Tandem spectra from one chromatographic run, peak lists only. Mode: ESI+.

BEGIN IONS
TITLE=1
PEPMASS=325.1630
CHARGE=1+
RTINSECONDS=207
58.066 18
80.948 10
87.044 18
95.086 11
97.065 21
113.060 13
119.050 16
123.042 16
131.071 9
181.084 12
237.111 12
265.086 12
267.102 11
325.162 100
END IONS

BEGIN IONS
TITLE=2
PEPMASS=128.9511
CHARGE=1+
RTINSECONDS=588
60.045 1
72.937 1
77.999 7
86.007 6
87.004 100
87.055 1
88.953 3
96.009 17
98.014 2
110.020 6
111.969 3
112.967 3
113.964 45
END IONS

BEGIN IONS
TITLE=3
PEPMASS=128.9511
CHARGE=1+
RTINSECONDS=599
77.999 6
84.081 2
86.007 9
87.004 100
87.055 4
88.953 6
95.012 2
96.009 17
97.008 4
100.025 2
105.004 4
110.020 4
111.969 2
113.964 44
END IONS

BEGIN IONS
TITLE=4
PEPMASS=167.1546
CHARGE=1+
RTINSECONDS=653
56.965 1
81.070 2
84.960 100
102.970 25
109.065 5
120.981 13
123.081 1
125.987 6
128.020 3
139.123 1
143.997 9
146.030 3
162.008 2
167.155 33
END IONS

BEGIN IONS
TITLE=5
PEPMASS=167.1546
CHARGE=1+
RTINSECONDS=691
56.965 1
81.070 1
84.960 100
85.963 1
102.970 24
109.065 4
120.981 12
125.987 6
128.020 4
138.992 1
143.997 10
146.030 2
167.155 16
END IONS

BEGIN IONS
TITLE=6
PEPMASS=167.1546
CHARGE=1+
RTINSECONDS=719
56.965 2
81.070 1
84.960 100
102.970 24
109.065 4
120.981 13
125.987 7
128.020 3
143.997 11
146.030 1
162.008 1
167.155 13
END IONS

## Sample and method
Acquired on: Q Exactive
Run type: blank
Project: Nicotine Feeding Response Metabolomics
